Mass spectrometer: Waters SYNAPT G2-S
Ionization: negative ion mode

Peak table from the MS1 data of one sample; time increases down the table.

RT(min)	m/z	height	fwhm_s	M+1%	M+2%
6.12	439.035	8.3e2	7	-	-
6.12	909.912	7.1e2	5	-	-
6.12	439.209	5.7e2	6	-	-
6.12	437.897	5.5e2	7	-	-
6.12	437.775	5.0e2	7	-	-
6.12	689.752	4.7e2	5	-	-
6.12	910.400	4.6e2	5	-	-
6.12	690.749	3.8e2	5	-	-
6.14	438.757	1.1e3	4	-	-
6.14	439.153	1.1e3	6	-	-
6.14	439.132	1.0e3	5	-	-
6.14	438.786	9.4e2	5	-	-
6.14	438.674	9.1e2	6	-	-
6.14	690.378	8.4e2	6	-	-
6.14	909.688	8.1e2	5	-	-
6.14	690.234	7.7e2	6	-	-
6.14	445.086	6.3e2	5	-	-
6.14	689.889	6.2e2	5	-	-
6.14	438.257	5.3e2	6	-	-
6.16	439.049	1.3e3	4	-	-
6.16	239.093	9.0e2	5	-	-
6.16	690.130	8.2e2	5	-	-
6.16	690.058	8.2e2	5	49	-
6.16	437.910	7.8e2	5	-	-
6.16	438.713	6.7e2	6	-	-
6.16	438.174	6.3e2	5	-	-
6.16	909.660	5.7e2	6	-	-
6.16	440.988	5.4e2	9	-	-
6.16	438.068	5.3e2	6	-	-
6.16	445.286	4.3e2	5	-	-
6.18	439.191	1.0e3	6	-	-
6.18	439.166	8.0e2	6	-	-
6.18	339.036	7.6e2	6	-	-
6.18	445.215	6.3e2	5	-	-
6.18	445.180	6.0e2	10	-	-
6.18	690.274	5.5e2	5	-	-
6.19	698.310	3.4e3	5	57	-
6.19	359.172	1.3e3	3	-	-
6.19	445.167	4.3e2	8	-	-
6.21	381.160	3.8e3	3	-	-
6.21	431.230	3.5e3	7	-	-
6.21	169.123	2.9e3	4	-	-
6.21	201.114	2.6e3	5	-	-
6.21	675.307	2.2e3	7	59	-
6.21	690.314	1.0e3	5	79	-
6.23	375.204	2.6e3	5	-	-
6.23	201.023	5.1e2	7	-	-
6.26	489.069	1.7e3	4	-	-
6.26	419.230	1.5e3	7	-	-
6.26	347.171	1.1e3	5	-	-
6.26	393.066	8.1e2	9	-	-
6.26	283.155	4.5e2	49	-	-
6.26	426.163	3.3e2	6	-	-
6.27	210.114	2.9e3	6	-	-
6.27	285.041	1.8e3	11	25	-
6.27	475.127	1.5e3	8	-	-
6.27	255.160	1.3e3	6	-	-
6.27	241.087	1.1e3	11	-	-
6.27	352.122	9.4e2	5	-	-
6.27	343.027	6.8e2	8	-	-
6.27	225.112	5.1e2	11	-	-
6.29	271.062	4.0e3	3	-	-
6.29	245.049	3.5e3	9	13	-
6.29	371.133	2.7e3	4	-	-
6.29	263.006	2.0e3	11	-	-
6.29	617.282	1.1e3	6	30	-
6.29	319.050	1.0e3	13	-	-
6.29	445.244	9.7e2	5	-	-
6.29	413.182	8.1e2	34	-	-
6.29	594.281	6.6e2	6	-	-
6.29	229.145	6.0e2	12	-	-
6.29	440.995	5.2e2	6	-	-
6.29	407.137	4.5e2	7	-	-
6.29	507.151	3.3e2	8	-	-
6.31	113.024	2.7e3	7	-	-
6.31	475.090	2.3e3	4	-	-
6.31	149.060	2.0e3	7	-	-
6.31	423.129	1.7e3	4	-	-
6.31	292.123	1.4e3	4	-	-
6.31	495.224	1.4e3	10	43	-
6.31	399.167	1.1e3	3	-	-
6.31	409.187	7.7e2	4	-	-
6.31	217.018	3.2e2	10	-	-
6.32	429.178	3.7e3	4	-	-
6.32	525.235	3.2e3	4	34	-
6.32	337.132	3.0e3	4	-	-
6.32	473.074	2.3e3	6	-	-
6.32	375.203	2.2e3	4	-	-
6.32	411.167	1.4e3	9	-	-
6.32	271.155	1.4e3	11	-	-
6.32	371.209	1.4e3	3	-	-
6.32	385.187	1.3e3	6	-	-
6.34	200.129	4.7e3	5	9	-
6.34	461.110	4.1e3	4	29	-
6.34	377.071	3.9e3	8	21	-
6.34	212.129	2.5e3	5	-	-
6.34	957.510	2.5e3	3	-	-
6.34	329.162	2.3e3	5	-	-
6.34	285.076	1.9e3	6	-	-
6.34	348.149	1.7e3	4	-	-
